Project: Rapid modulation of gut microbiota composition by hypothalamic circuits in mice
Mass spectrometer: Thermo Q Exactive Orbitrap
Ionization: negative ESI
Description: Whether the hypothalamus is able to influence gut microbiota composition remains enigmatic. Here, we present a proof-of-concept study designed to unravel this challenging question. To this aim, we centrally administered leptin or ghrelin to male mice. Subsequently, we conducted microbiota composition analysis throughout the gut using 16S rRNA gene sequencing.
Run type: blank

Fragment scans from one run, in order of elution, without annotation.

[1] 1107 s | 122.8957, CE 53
53.3655	735
54.4563	699
62.3687	925
71.1471	882
89.7707	926
94.5767	864
114.0931	999

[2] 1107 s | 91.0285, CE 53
53.2361	812
85.5136	999

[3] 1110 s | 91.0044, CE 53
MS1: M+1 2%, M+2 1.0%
60.3808	684
75.2124	999
82.8386	922
86.3393	752

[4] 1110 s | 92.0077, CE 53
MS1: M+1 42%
65.2202	794
71.6323	837
72.4743	866
79.8772	924
80.9225	999
86.6956	924

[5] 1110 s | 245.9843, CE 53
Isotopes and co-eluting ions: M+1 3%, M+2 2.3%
61.9883	999
91.9924	25
132.0840	18
186.1522	18

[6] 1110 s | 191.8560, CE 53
57.0865	81
61.9883	999
145.8634	569
163.8743	392

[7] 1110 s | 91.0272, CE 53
60.6834	835
76.3641	999

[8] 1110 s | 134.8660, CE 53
65.0147	430
77.9364	141
89.0253	270
92.0212	199
92.0263	999
134.8670	941

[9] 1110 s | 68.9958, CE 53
51.7833	779
53.1431	880
53.8274	842
57.6903	776
60.0961	830
63.8124	847
67.0608	999

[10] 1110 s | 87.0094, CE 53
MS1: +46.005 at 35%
70.0123	999

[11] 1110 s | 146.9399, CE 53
61.9884	999

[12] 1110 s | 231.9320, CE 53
51.8766	95
61.9884	999
65.3804	88
68.4401	95
71.1637	79
77.5406	82
82.5459	95
88.5206	95
91.9889	156
99.6323	93
99.9268	108
123.8146	93
217.5291	117

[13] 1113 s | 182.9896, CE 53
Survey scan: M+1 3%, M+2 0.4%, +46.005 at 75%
68.9958	999
112.9871	242

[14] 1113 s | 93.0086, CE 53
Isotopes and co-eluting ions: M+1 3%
51.7565	667
67.1518	726
93.0103	999

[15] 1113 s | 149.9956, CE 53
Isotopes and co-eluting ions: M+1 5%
54.5548	484
56.3193	453
67.1368	467
67.4719	490
91.9920	742
102.6178	460
149.9951	999

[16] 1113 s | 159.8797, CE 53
61.9884	863
71.6708	161
141.8691	999
159.8798	856

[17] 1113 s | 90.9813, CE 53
76.2756	999
80.0804	941
83.9105	981

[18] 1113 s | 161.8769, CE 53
119.0751	316
129.8352	299
143.8665	999
161.8774	573

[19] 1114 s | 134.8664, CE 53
65.0146	307
66.0098	141
88.0271	115
89.0251	223
92.0261	764
134.8667	999

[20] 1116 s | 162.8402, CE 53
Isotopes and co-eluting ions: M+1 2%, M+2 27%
61.9884	178
118.0320	48
127.8897	45
162.8406	999

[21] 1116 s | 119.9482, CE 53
61.9883	999
63.0737	36
76.8806	42
108.0307	38

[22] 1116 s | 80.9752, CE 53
50.0476	858
50.9809	884
53.0194	822
53.0841	809
53.9966	999
57.9793	872
61.0646	958
61.9130	808

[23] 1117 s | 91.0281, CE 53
50.0240	830
52.0726	828
53.9378	754
54.9453	813
58.0321	926
59.0674	833
63.9650	974
65.9178	999
66.0583	919
69.0214	927
72.9206	829
78.0647	883
84.9023	973

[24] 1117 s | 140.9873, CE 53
78.7265	460
85.1970	456
91.9886	699
91.9934	999
131.8683	533

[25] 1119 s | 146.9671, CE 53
61.9883	999

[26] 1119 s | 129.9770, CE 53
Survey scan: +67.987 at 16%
52.1145	22
52.3654	17
61.9883	999
73.4534	24
97.0635	24

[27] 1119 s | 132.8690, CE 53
68.9962	533
88.9367	142
91.9901	255
132.8691	999

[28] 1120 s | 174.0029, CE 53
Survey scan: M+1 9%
54.8231	98
61.9884	999
72.9666	99
99.0005	103
109.5234	102
114.6829	116
121.7017	118

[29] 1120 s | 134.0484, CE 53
79.9608	272
91.9907	327
107.0375	413
134.0486	999

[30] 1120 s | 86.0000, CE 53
51.2265	424
53.6234	429
62.4026	527
65.5473	454
67.3270	407
72.4484	481
75.1200	451
76.3009	596
86.0002	999

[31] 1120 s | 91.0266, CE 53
52.1853	807
69.6583	859
70.4048	843
77.5848	999

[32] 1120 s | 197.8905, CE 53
61.9883	999
82.0858	72
91.9901	115
103.9416	83

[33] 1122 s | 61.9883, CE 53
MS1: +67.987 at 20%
61.9883	999

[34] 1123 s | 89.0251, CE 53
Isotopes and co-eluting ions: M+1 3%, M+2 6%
54.1873	27
54.4712	23
56.2375	22
69.3856	22
70.6852	27
71.0141	45
89.0252	999

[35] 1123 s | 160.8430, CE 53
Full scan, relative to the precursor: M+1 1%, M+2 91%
50.9401	47
51.0191	45
52.9988	49
57.9610	43
91.9905	59
99.1236	62
105.0925	53
160.8435	999

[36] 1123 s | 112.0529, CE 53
54.9122	113
57.0770	96
64.0360	98
91.9913	285
112.0532	999

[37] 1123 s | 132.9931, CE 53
59.7586	207
68.9960	999
71.0404	249
97.7408	262

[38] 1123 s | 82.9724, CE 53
73.9149	999
80.2566	838

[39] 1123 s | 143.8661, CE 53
71.9328	595
80.0518	615
91.9912	999
141.0731	780

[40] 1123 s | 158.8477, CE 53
52.2993	408
54.5977	421
80.5667	509
123.1162	516
133.3797	480
134.9479	462
158.8480	999

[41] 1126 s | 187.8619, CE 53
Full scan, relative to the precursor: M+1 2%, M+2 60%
61.9884	999
141.8694	666
159.8801	409
187.8621	68

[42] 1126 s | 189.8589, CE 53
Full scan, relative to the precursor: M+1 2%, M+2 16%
61.9883	999
82.9103	13
91.9927	32
143.8665	719
161.8771	423
189.8588	72

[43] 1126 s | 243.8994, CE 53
61.9884	999
103.9208	80
106.1314	78
173.9909	77

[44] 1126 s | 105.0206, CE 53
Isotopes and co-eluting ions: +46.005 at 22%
50.7464	87
54.0491	91
59.0138	999
61.7793	111
62.8216	92
70.6979	117
77.1335	79
94.6147	99
97.7842	92

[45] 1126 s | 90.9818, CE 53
52.5729	837
52.5756	748
55.0337	822
58.8706	848
69.4620	924
75.2022	835
85.5471	999

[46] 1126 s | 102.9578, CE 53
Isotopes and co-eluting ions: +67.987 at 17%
54.4625	513
61.9819	506
72.8815	564
85.3486	559
91.9903	999

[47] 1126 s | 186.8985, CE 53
61.9883	999
72.8909	68
82.9169	67
91.9896	84
122.8959	461
124.1131	73

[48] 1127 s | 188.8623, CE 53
61.9884	999
77.0153	148
142.8700	304
150.1503	171
159.8826	168

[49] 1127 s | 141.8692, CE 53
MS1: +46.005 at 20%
56.1808	544
58.0325	631
86.8529	594
88.4061	612
91.9925	799
119.1773	999
126.0758	793

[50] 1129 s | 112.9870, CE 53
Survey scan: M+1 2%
61.8899	14
68.9958	999
91.9882	21
91.9930	25
112.9871	35

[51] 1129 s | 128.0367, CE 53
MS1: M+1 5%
91.9922	140
95.9786	77
115.0918	78
128.0366	999

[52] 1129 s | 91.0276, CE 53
50.4501	727
50.4540	734
52.1179	730
67.6261	777
83.1008	999

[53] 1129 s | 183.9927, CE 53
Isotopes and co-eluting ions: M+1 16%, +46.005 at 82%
57.9757	190
68.9665	102
68.9958	999
69.9990	576
112.9869	154
113.9904	281

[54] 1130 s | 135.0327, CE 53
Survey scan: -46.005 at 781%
65.0146	452
66.0097	168
67.9110	117
89.0251	412
92.0262	999
135.0327	661

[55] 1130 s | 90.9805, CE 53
56.9717	830
60.3280	899
67.2393	999

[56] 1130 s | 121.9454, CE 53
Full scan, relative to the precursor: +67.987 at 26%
61.8672	122
61.9884	999
64.3380	126
91.9932	122
94.0307	275

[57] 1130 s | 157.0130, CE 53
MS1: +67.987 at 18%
50.9862	340
54.0146	406
89.0253	999
123.0526	398

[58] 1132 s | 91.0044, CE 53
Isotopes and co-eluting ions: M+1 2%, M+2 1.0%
50.1159	793
78.7557	999

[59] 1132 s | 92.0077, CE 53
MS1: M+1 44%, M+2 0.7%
50.7868	999
74.8506	978

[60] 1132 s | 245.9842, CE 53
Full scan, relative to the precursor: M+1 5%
53.9006	16
61.9883	999
91.9912	22
155.1467	17

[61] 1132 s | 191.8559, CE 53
59.0351	51
61.9884	999
79.9982	56
91.9920	84
145.8636	417
154.9173	72
163.8740	248
176.9990	61

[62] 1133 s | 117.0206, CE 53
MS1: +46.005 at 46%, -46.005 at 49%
52.4028	238
63.7351	212
65.3139	234
67.2903	230
73.0298	999
75.3145	261
80.6414	237
91.9927	394
99.7550	250
99.9269	288
101.6944	270

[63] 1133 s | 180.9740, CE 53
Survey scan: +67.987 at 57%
92.0266	853
92.9212	999
97.9326	702
129.0858	699
135.0327	685
150.0040	655

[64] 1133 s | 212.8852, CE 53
61.9884	891
91.1154	138
91.9883	191
91.9934	207
120.9006	999
165.1395	177
184.9034	179

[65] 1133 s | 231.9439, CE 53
61.9883	999
65.0622	59
66.9144	65
99.9269	105

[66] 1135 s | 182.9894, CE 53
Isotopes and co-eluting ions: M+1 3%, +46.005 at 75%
68.9958	999
112.9871	250

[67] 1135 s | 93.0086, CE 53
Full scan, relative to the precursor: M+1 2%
68.7470	999
68.9552	964

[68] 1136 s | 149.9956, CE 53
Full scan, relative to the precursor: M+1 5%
59.5375	643
59.8495	680
86.6921	767
91.9914	746
116.9197	999

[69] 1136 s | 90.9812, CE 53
50.7327	734
50.7810	726
53.5892	762
56.8356	883
57.6973	820
62.3239	940
63.2482	977
63.2706	887
66.5098	977
69.3116	784
74.9152	978
83.7437	999

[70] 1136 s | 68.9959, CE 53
56.8722	999
62.1572	842

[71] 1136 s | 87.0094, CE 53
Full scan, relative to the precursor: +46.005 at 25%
58.4344	909
58.8018	793
84.0298	999

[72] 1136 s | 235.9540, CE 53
51.1750	99
53.7303	96
58.7316	99
59.3483	104
61.9883	999
62.2453	116
70.5273	119
74.9596	126
78.4199	119
85.7252	135
181.6646	122
209.9827	156

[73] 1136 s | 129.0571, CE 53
63.2314	273
73.2978	297
80.4043	254
84.9437	999
91.9923	564
99.5700	296
124.1117	292

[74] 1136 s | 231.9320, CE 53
53.9916	74
61.9883	999
91.9870	94
91.9923	213
99.9266	153
211.8464	92

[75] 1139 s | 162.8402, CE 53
52.9604	43
61.9885	207
91.9915	54
120.9560	49
143.1231	64
162.8404	999

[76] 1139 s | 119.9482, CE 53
54.6305	40
59.5085	49
61.9884	999
62.7778	41
87.0268	46
91.9914	87

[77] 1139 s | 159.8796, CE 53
61.0503	149
61.9884	946
70.0632	136
141.8696	999
159.8802	692

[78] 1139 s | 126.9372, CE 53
51.3303	111
51.6238	115
52.6721	130
55.3877	117
56.8404	125
82.9465	999
113.7427	141
113.9283	140

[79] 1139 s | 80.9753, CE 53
58.8922	999
66.4316	723
67.7043	903
68.7771	781
72.1856	864
78.2017	787
79.3545	773

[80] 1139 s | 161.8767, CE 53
57.9722	270
76.9987	275
98.0182	283
142.0020	346
143.8662	956
161.8770	999

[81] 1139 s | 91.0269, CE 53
53.5799	809
67.2396	879
88.7423	999

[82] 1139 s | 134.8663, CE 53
65.0145	546
66.0098	165
77.0009	128
89.0250	270
91.9901	194
92.0262	925
105.1385	99
134.8670	999

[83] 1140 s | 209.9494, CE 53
52.9110	125
61.9883	999
87.1028	178
91.9926	312
99.0642	162
104.0360	175
115.1159	175
148.0571	175

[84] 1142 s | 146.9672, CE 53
61.9883	999

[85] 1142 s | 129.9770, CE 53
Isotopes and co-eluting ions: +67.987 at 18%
60.9442	20
61.9883	999
62.0931	19
63.5526	20
81.6866	21
115.6978	23

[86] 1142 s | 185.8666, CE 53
61.9884	999
86.0774	107
91.9902	138
139.8745	531
157.8843	353
181.9026	155

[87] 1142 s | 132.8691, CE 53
68.9961	321
75.9813	127
79.8738	143
132.8692	999

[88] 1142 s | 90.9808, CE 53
52.3903	759
53.9369	894
69.3165	999
72.2105	876

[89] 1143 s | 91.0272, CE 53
53.1597	962
58.2049	915
63.1223	999

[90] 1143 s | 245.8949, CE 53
61.9883	999
68.9955	24
91.9901	50
109.9137	25
142.0991	23

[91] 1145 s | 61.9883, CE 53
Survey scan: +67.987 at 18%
61.9883	999
